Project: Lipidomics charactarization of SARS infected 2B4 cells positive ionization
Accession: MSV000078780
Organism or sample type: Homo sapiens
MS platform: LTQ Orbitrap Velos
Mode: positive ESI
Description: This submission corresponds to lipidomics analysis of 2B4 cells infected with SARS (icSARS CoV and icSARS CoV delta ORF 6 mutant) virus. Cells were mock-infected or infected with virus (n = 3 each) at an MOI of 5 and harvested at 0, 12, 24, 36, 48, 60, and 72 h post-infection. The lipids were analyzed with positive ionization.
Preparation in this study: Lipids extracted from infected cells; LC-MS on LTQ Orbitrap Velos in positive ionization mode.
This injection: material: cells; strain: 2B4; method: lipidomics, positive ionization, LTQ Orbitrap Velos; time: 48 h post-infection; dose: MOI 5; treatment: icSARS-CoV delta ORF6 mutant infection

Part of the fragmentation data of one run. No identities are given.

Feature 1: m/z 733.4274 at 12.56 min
<Mz>221.088 249.080 319.170 698.331 702.731 703.428 715.268 716.369 733.419</Mz>
<I>20 13 100 3 4 4 8 11 4</I>

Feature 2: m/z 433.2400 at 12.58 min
<Mz>265.120 320.885 322.893 362.208 377.133 387.189 397.212 398.199 415.227 416.211</Mz>
<I>5 9 7 8 7 18 6 57 33 100</I>

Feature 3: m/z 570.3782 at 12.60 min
<Mz>135.033 285.127 286.076 325.117 326.136 494.296 507.250 535.349 552.275 553.345</Mz>
<I>10 25 23 27 38 9 16 18 61 100</I>

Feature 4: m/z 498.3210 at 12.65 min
<Mz>272.019 273.054 357.154 421.145 422.150 452.155 462.241 463.280 480.207 481.268</Mz>
<I>34 31 11 63 100 12 10 11 35 31</I>

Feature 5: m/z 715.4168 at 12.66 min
<Mz>135.081 146.829 221.151 249.146 281.764 319.224 401.705 413.326 560.759 655.900</Mz>
<I>13 5 100 74 6 39 5 5 5 6</I>

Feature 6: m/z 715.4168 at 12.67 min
<Mz>221.086 249.133 319.153 669.394 679.297 680.409 685.311 697.279 698.343</Mz>
<I>15 12 100 2 2 12 4 16 44</I>

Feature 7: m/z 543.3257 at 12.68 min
<Mz>133.065 221.151 233.151 251.161 263.161 303.230 465.294 495.305 525.315</Mz>
<I>5 4 100 4 15 3 29 27 4</I>

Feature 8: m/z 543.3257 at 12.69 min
<Mz>483.131 495.297 508.328 513.321 525.303 526.305 534.823</Mz>
<I>4 58 2 93 100 6 6</I>

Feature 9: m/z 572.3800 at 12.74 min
<Mz>286.139 287.117 326.238 327.197 383.269 387.310 512.419 542.326 554.359 555.413</Mz>
<I>8 7 7 13 7 6 10 10 21 100</I>

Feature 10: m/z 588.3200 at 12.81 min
<Mz>133.065 135.080 136.084 285.148 286.152 287.155 325.180 326.183 327.186 571.296</Mz>
<I>15 100 55 23 36 21 19 38 29 68</I>

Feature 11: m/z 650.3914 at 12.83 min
<Mz>156.958 271.019 614.657 615.333 633.383</Mz>
<I>10 15 9 100 5</I>

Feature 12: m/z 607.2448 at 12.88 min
<Mz>422.139 435.051 499.028 571.318 572.303 577.306 588.673 589.403 590.377 607.246</Mz>
<I>23 38 64 9 10 18 15 100 95 26</I>

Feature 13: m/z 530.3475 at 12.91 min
<Mz>425.210 484.317 494.678 495.321 499.320 500.306 511.329 512.354 513.272 530.351</Mz>
<I>11 13 11 19 15 15 22 100 79 11</I>

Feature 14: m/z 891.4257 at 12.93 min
<Mz>323.225 754.657 823.727 831.627 835.411 845.424 855.497 856.423 873.252 874.472</Mz>
<I>15 21 17 27 43 32 17 65 77 100</I>

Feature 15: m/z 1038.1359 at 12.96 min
<Mz>141.070 185.060 197.071 233.027 261.091 337.122 736.193 800.154 864.113 893.183</Mz>
<I>17 33 33 70 100 17 10 35 24 5</I>

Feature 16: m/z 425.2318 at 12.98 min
<Mz>119.038 133.007 141.059 161.081 187.077 215.065 275.124 291.137 407.261 416.448</Mz>
<I>100 14 8 11 10 30 23 24 13 9</I>

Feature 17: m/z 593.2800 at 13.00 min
<Mz>350.380 495.389 533.264 547.289 557.393 558.451 563.170 575.301 576.281 584.679</Mz>
<I>12 11 12 36 20 15 66 100 20 22</I>

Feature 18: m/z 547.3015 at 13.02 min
<Mz>207.942 233.095 411.171 427.151 511.349 512.347 517.141 529.369 530.284 538.516</Mz>
<I>20 22 14 20 16 12 56 100 47 32</I>

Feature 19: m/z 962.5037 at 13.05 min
<Mz>209.057 493.232 737.397 777.424 927.528 944.221 945.402</Mz>
<I>5 84 2 100 5 3 36</I>

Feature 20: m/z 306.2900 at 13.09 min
<Mz>74.058 86.074 118.040 122.022 123.033 256.227 257.234 258.204 287.238 288.209</Mz>
<I>4 3 3 38 15 9 100 10 42 5</I>

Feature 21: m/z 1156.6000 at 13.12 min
<Mz>856.527 1006.143 1020.888 1042.440 1063.131 1096.515 1120.881 1121.605 1138.921 1139.849</Mz>
<I>37 36 49 36 44 52 37 44 75 100</I>

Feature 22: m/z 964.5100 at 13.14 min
<Mz>493.336 494.246 495.283 778.474 779.511 911.694 929.552 946.449 947.451 964.519</Mz>
<I>24 56 25 34 100 8 11 8 48 23</I>

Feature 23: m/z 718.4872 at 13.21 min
<Mz>401.268 418.333 609.982 665.274 674.043 683.459 692.657 700.447 701.590 709.969</Mz>
<I>7 17 19 8 62 14 10 22 100 35</I>

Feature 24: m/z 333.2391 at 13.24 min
<Mz>233.130 249.142 263.134 277.118 287.205 297.193 303.186 305.194 314.236 315.208</Mz>
<I>49 23 45 13 14 12 14 12 14 100</I>

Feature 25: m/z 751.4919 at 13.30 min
<Mz>406.966 479.265 615.232 691.463 692.103 721.244 722.005 733.331 734.473 735.205</Mz>
<I>3 5 7 100 5 19 2 3 71 3</I>

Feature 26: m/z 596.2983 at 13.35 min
<Mz>121.028 122.032 213.055 214.058 409.107 410.110 501.133 502.137 520.917 578.013</Mz>
<I>63 10 100 33 91 86 19 29 5 3</I>

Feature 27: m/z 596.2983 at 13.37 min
<Mz>182.128 227.045 393.247 409.116 410.109 505.287 561.299 566.426 578.369 579.292</Mz>
<I>3 5 3 3 4 9 100 3 14 14</I>

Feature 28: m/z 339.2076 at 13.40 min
<Mz>239.070 265.139 269.086 277.131 279.135 283.105 295.143 303.208 320.215 321.202</Mz>
<I>14 5 10 9 6 100 19 18 5 38</I>

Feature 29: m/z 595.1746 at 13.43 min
<Mz>213.047 409.083 410.173 501.237 549.421 559.371 565.289 576.422 577.315 578.214</Mz>
<I>17 53 15 15 14 13 33 17 100 40</I>

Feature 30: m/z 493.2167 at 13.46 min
<Mz>184.015 325.129 357.126 430.703 437.219 457.271 471.826 474.314 475.293 476.192</Mz>
<I>41 20 17 15 16 14 100 21 72 62</I>

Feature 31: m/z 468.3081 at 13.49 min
<Mz>184.010 184.859 450.288 451.228</Mz>
<I>100 2 91 18</I>

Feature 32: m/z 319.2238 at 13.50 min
<Mz>221.114 249.113 263.095 273.172 291.187 301.172</Mz>
<I>17 100 6 4 11 20</I>

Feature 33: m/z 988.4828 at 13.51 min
<Mz>493.235 519.206 569.363 737.363 803.405 927.685 928.679 970.592 971.548 972.229</Mz>
<I>95 83 11 27 76 8 59 18 100 4</I>

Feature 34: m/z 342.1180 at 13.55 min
<Mz>98.058 133.021 151.000 178.007 266.061 285.097 286.136 323.178 324.159 325.162</Mz>
<I>10 100 32 15 25 25 13 36 77 16</I>

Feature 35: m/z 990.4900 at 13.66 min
<Mz>493.337 521.373 777.423 787.449 805.372 948.737 955.472 973.728</Mz>
<I>7 3 9 3 6 4 100 5</I>

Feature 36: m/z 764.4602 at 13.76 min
<Mz>156.978 229.049 271.037 385.147 499.251 687.465 704.490 729.380 746.311 747.477</Mz>
<I>26 4 58 12 6 5 25 100 6 56</I>

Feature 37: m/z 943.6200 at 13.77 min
<Mz>121.066 131.071 133.086 134.089 147.080 177.112 247.206 248.211 291.232 292.235</Mz>
<I>10 11 100 10 12 12 38 21 33 20</I>

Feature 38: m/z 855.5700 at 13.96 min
<Mz>793.579 794.599 795.554 837.566 838.545 839.264</Mz>
<I>3 26 100 57 65 2</I>

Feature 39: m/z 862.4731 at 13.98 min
<Mz>677.470 726.451 827.463 844.518 845.477</Mz>
<I>3 12 100 6 5</I>

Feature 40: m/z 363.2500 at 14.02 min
<Mz>233.121 263.169 293.155 303.215 331.227 345.176</Mz>
<I>5 3 25 100 15 7</I>

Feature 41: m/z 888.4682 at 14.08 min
<Mz>419.207 493.231 569.270 703.357 737.284 777.391 870.447 871.442</Mz>
<I>9 100 8 42 27 66 2 13</I>

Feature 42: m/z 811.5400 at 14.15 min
<Mz>749.542 750.579 751.527 752.153 793.623 794.544 795.177</Mz>
<I>2 9 100 4 13 75 4</I>

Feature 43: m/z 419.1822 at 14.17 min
<Mz>135.001 275.128 317.263 345.210 349.231 363.021 373.292 383.163 401.110 402.171</Mz>
<I>61 18 29 34 19 28 17 82 100 18</I>

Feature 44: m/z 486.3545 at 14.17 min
<Mz>292.191 304.224 385.198 386.236 397.342 399.212 413.232 450.356 468.321 469.243</Mz>
<I>7 7 10 16 13 100 6 13 20 27</I>

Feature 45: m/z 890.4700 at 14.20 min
<Mz>493.336 494.242 495.287 704.336 705.424 739.456 778.342 779.437 855.366 873.484</Mz>
<I>39 79 63 23 52 34 30 100 26 33</I>

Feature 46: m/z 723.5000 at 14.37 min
<Mz>662.547 663.492 705.676 706.502 707.247</Mz>
<I>6 44 14 100 4</I>

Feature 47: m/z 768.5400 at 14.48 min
<Mz>707.541 708.533 750.550 751.516 752.223</Mz>
<I>4 15 27 100 4</I>

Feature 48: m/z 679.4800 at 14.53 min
<Mz>618.503 619.450 661.544 662.437 663.215</Mz>
<I>4 22 42 100 4</I>

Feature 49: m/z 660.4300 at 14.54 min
<Mz>121.064 133.086 135.079 147.080 149.023 165.091 177.113 193.049 247.205 291.231</Mz>
<I>20 100 5 12 10 16 16 6 47 57</I>

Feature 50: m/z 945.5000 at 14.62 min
<Mz>475.284 493.241 494.261 742.466 760.453 778.426 910.457 927.622 928.494 929.249</Mz>
<I>21 75 100 45 61 42 44 37 100 19</I>

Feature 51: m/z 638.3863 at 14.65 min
<Mz>183.991 459.237 582.205 583.275 602.355 603.386 619.482 620.439 621.366 638.386</Mz>
<I>3 1 1 2 4 4 1 17 16 100</I>

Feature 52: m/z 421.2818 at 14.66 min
<Mz>269.127 315.229 351.205 385.307 421.284</Mz>
<I>99 9 58 3 100</I>

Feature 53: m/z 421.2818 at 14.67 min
<Mz>269.112 315.234 351.201 365.176 385.311 403.247 404.183</Mz>
<I>31 2 100 7 5 11 4</I>

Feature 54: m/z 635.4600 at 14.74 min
<Mz>574.462 575.427 617.516 618.411 619.133</Mz>
<I>4 17 67 100 4</I>

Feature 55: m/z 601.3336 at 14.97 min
<Mz>341.249 495.366 531.339 541.298 565.393 571.428 583.423 584.409 592.376 592.988</Mz>
<I>23 8 6 20 24 20 35 100 8 8</I>

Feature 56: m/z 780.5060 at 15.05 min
<Mz>235.084 247.170 279.110 291.199 335.228 637.377 719.515 720.539 762.579 763.548</Mz>
<I>14 5 6 18 9 5 5 78 5 100</I>

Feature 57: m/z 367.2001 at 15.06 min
<Mz>233.151 261.146 269.128 297.123 303.230 315.133 331.224 339.206 367.201</Mz>
<I>3 24 7 83 4 6 58 6 100</I>

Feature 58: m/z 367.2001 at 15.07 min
<Mz>297.121 311.164 331.218 339.202 348.275 349.259 350.294</Mz>
<I>100 4 64 6 12 19 4</I>

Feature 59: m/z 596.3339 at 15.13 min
<Mz>125.000 184.073</Mz>
<I>4 100</I>

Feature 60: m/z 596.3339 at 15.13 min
<Mz>184.028 184.814</Mz>
<I>100 3</I>

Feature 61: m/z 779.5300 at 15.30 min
<Mz>235.079 247.159 279.142 291.207 335.212 637.344 719.510 762.510 763.495</Mz>
<I>5 2 2 8 4 2 100 60 14</I>

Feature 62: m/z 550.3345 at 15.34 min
<Mz>265.213 409.298 427.335 445.287 463.352 506.251 507.243 532.507 533.351 541.500</Mz>
<I>12 6 10 8 7 18 92 24 100 53</I>

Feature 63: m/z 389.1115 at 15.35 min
<Mz>121.101 175.111 286.278 298.309 315.229 316.232 333.125 351.205 352.207 353.203</Mz>
<I>10 8 12 10 41 14 15 77 32 100</I>

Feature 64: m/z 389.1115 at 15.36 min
<Mz>297.115 315.084 333.225 343.326 351.296 353.284 361.191 370.262 371.239 372.292</Mz>
<I>27 35 59 19 23 52 17 23 100 18</I>

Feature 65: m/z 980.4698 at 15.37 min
<Mz>227.039 493.247 511.227 737.418 777.409 778.385 795.458 944.768 962.437 963.556</Mz>
<I>9 100 38 11 86 5 61 5 15 21</I>

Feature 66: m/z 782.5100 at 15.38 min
<Mz>235.028 236.048 291.178 292.164 293.152 335.220 336.228 722.571 764.478 765.523</Mz>
<I>23 12 23 22 10 10 11 9 37 100</I>

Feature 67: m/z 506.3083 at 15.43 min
<Mz>265.204 325.113 407.229 408.263 488.499 489.324</Mz>
<I>9 4 2 6 8 100</I>

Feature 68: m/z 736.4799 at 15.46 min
<Mz>191.019 235.050 247.145 279.090 291.183 323.111 335.223 593.309 676.491 719.482</Mz>
<I>5 20 7 9 30 5 14 9 33 100</I>

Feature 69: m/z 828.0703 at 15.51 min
<Mz>339.981 454.008 810.976 811.578</Mz>
<I>46 100 44 3</I>

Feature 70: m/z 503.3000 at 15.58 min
<Mz>361.282 362.268 484.309 485.350 486.361</Mz>
<I>32 100 4 61 61</I>

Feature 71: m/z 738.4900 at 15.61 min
<Mz>235.101 236.102 291.205 292.221 293.200 335.293 337.259 595.433 720.488 721.519</Mz>
<I>16 10 16 18 9 7 7 9 8 100</I>

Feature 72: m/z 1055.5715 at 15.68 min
<Mz>361.240 413.233 502.258 502.932 554.280</Mz>
<I>25 48 66 2 100</I>

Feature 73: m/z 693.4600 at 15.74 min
<Mz>235.047 236.067 279.079 291.188 292.201 335.225 336.227 550.322 633.457 676.459</Mz>
<I>17 8 7 16 19 8 11 12 6 100</I>

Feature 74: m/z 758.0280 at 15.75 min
<Mz>166.148 218.976 245.059 258.280 310.665 340.004 480.829 640.277 702.326</Mz>
<I>8 8 8 8 8 100 9 9 7</I>

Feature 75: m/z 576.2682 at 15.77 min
<Mz>120.966 145.998 164.008 176.992 222.997 413.268 435.250 453.261 487.221 533.227</Mz>
<I>50 3 55 3 5 36 100 3 31 28</I>

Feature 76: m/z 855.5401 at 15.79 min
<Mz>296.137 440.335 484.328 528.389 572.410 616.456 704.504 720.518 748.543 764.540</Mz>
<I>25 22 35 51 35 42 100 21 25 59</I>

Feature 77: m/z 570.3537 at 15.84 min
<Mz>183.998 387.196 465.246 483.262 509.269 511.243 524.323 552.383 553.452 561.702</Mz>
<I>93 3 5 4 2 49 3 100 7 2</I>

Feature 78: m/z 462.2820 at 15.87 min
<Mz>361.234 462.282</Mz>
<I>2 100</I>

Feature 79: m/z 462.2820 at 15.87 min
<Mz>326.189 345.309 361.213 371.198 389.282 416.328 426.304 443.337 444.264 445.239</Mz>
<I>15 17 88 12 14 16 15 14 75 100</I>

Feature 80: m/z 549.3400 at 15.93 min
<Mz>184.006 185.000 313.248 444.215 461.041 462.259 506.228 531.335 532.366</Mz>
<I>100 26 3 4 2 4 4 6 35</I>

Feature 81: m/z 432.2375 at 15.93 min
<Mz>98.984 151.072 279.192 315.230 317.244 318.248 331.224 349.235 361.271 362.273</Mz>
<I>10 4 8 8 17 5 8 6 100 31</I>

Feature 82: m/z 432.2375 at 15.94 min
<Mz>288.259 317.240 320.921 322.886 343.165 361.258 362.238 413.351 414.322 415.236</Mz>
<I>7 18 8 7 7 100 28 10 28 59</I>

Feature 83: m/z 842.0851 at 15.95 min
<Mz>339.966 440.018 468.014 468.685 486.030 825.050</Mz>
<I>34 2 100 3 5 40</I>

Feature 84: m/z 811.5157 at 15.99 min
<Mz>296.167 340.192 440.315 484.357 515.329 528.372 572.415 660.465 677.422 720.507</Mz>
<I>39 29 31 54 25 42 47 100 28 60</I>

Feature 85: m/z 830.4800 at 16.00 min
<Mz>247.145 283.039 285.030 291.179 292.174 335.218 336.208 687.405 812.482 813.462</Mz>
<I>21 37 41 78 30 42 18 16 100 84</I>

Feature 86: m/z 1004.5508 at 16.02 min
<Mz>493.237 494.378 535.336 536.367 777.502 778.436 780.435 820.451 987.406 988.592</Mz>
<I>29 25 25 26 24 100 16 96 26 48</I>

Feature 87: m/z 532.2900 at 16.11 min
<Mz>270.198 389.304 390.284 391.260 486.356</Mz>
<I>3 27 100 82 3</I>

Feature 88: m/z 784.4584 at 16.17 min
<Mz>107.026 121.065 133.086 147.080 151.016 151.052 165.091 195.042 247.205 291.232</Mz>
<I>4 9 5 7 100 4 7 6 22 23</I>

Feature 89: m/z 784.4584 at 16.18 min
<Mz>194.976 238.992 247.162 283.042 291.190 317.193 327.039 335.206 641.274 767.445</Mz>
<I>14 15 19 79 85 11 28 45 33 100</I>

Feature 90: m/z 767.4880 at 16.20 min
<Mz>296.165 340.194 384.252 440.325 471.345 484.364 528.380 616.462 633.396 676.478</Mz>
<I>39 28 22 46 34 39 50 100 22 50</I>

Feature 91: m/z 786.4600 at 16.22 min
<Mz>121.065 133.086 147.080 151.016 152.019 153.013 165.091 197.039 247.205 291.232</Mz>
<I>13 9 10 39 7 100 10 8 30 34</I>

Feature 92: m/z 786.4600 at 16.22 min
<Mz>247.141 283.029 285.020 291.173 292.170 329.056 335.195 643.285 768.556 769.445</Mz>
<I>21 22 52 78 19 19 43 32 55 100</I>

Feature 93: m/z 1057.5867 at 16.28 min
<Mz>387.255 389.313 528.307 529.266 530.280 552.334 1039.343</Mz>
<I>52 11 100 5 40 4 2</I>

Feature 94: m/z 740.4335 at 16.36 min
<Mz>150.929 194.966 247.125 283.025 291.167 327.041 335.212 371.107 597.250 723.343</Mz>
<I>13 12 16 58 73 18 37 12 39 100</I>

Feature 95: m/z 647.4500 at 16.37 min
<Mz>235.079 247.262 279.081 291.180 335.239 505.275 587.501 629.724 630.436 631.436</Mz>
<I>20 6 10 32 19 22 85 7 100 62</I>

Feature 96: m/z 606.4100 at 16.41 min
<Mz>235.061 236.059 291.195 292.204 293.204 336.221 462.236 463.227 588.426 589.408</Mz>
<I>19 15 18 24 12 16 30 31 37 100</I>

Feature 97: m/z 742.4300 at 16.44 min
<Mz>121.065 133.086 147.080 151.016 152.019 153.013 165.091 197.038 247.205 291.232</Mz>
<I>12 7 8 30 8 100 11 7 26 35</I>

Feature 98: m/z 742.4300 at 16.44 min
<Mz>152.969 247.147 285.013 291.174 292.180 329.078 335.215 599.285 724.345 725.419</Mz>
<I>15 16 51 69 13 19 35 34 20 100</I>

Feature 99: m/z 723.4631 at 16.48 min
<Mz>296.176 340.204 427.309 440.325 471.311 484.355 515.329 572.420 632.462 706.485</Mz>
<I>47 38 24 42 37 56 34 100 48 25</I>

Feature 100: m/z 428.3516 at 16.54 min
<Mz>98.984 187.076 208.952 210.185 282.130 309.278 311.295 359.027 381.216 382.219</Mz>
<I>20 7 7 5 6 13 15 5 13 100</I>

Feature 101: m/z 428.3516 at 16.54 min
<Mz>299.030 309.258 311.258 340.984 355.014 381.260 382.219 397.251 410.324 411.269</Mz>
<I>34 9 7 10 39 11 100 13 27 26</I>

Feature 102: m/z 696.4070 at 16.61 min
<Mz>150.935 194.989 239.056 247.151 283.027 291.186 327.066 335.201 553.232 679.412</Mz>
<I>35 16 14 15 58 83 25 37 70 100</I>

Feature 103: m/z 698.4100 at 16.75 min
<Mz>121.065 133.086 147.080 151.016 152.019 153.013 165.091 197.038 247.206 291.232</Mz>
<I>13 4 7 21 7 100 14 6 23 28</I>

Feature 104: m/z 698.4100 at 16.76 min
<Mz>152.897 196.951 247.114 284.980 291.150 329.060 335.187 373.143 555.191 681.387</Mz>
<I>30 7 11 46 60 13 35 11 47 100</I>

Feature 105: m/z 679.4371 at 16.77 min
<Mz>296.156 340.202 384.237 427.322 440.312 471.342 515.331 528.392 588.418 662.448</Mz>
<I>58 34 27 30 59 37 36 100 38 30</I>

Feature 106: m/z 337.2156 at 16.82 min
<Mz>225.091 225.103 281.151 281.179 319.205</Mz>
<I>2 2 100 15 3</I>

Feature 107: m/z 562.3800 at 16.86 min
<Mz>103.039 104.042 105.043 121.065 165.091 247.205 248.208 291.232 292.235 293.240</Mz>
<I>100 27 11 12 16 9 7 11 11 7</I>

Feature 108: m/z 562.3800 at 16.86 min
<Mz>235.098 291.194 292.193 293.217 337.289 418.182 419.183 461.319 544.452 545.386</Mz>
<I>7 5 9 9 6 20 40 5 12 100</I>

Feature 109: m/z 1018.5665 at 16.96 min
<Mz>493.362 549.391 777.278 833.462 882.315 942.293 983.843 1000.520 1001.468 1018.581</Mz>
<I>65 57 64 100 42 19 22 21 73 51</I>

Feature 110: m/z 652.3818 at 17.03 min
<Mz>150.946 209.078 239.038 247.176 283.055 291.195 327.069 335.243 509.202 635.391</Mz>
<I>39 15 11 14 49 54 22 39 100 79</I>

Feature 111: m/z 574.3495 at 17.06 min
<Mz>184.029 291.192 359.194 431.306 485.348 528.246 529.370 539.388 556.356 557.372</Mz>
<I>100 2 2 2 58 3 3 4 5 15</I>

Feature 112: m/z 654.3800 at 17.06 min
<Mz>121.065 151.015 152.019 153.012 165.091 233.153 247.205 259.169 291.231 459.247</Mz>
<I>22 53 11 100 20 30 26 21 31 10</I>

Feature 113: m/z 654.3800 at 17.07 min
<Mz>152.943 285.069 291.198 335.234 510.244 511.237 518.330 597.378 636.354 637.392</Mz>
<I>34 48 66 44 51 100 69 36 63 90</I>

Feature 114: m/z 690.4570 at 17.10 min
<Mz>183.998 447.254 561.350 587.497 599.406 617.447 654.330 655.390 672.322 673.359</Mz>
<I>18 15 12 43 16 23 17 25 100 73</I>

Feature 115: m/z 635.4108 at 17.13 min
<Mz>296.161 340.212 396.297 427.302 441.326 471.310 484.365 544.380 559.335 618.404</Mz>
<I>46 42 28 27 34 58 100 32 28 33</I>

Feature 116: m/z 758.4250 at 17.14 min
<Mz>289.195 339.959 493.258 529.427 573.273 643.398 723.479 740.764 741.424 742.307</Mz>
<I>5 11 100 6 12 3 3 23 91 3</I>

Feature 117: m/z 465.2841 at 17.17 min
<Mz>193.085 237.087 255.211 353.195 363.171 391.267 409.201 419.230 437.270 447.369</Mz>
<I>4 7 5 19 4 12 6 7 100 26</I>

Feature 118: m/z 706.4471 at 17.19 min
<Mz>235.108 305.198 349.304 615.354 633.370 637.364 655.394 671.430 688.594 689.438</Mz>
<I>8 15 7 7 9 8 6 22 8 100</I>
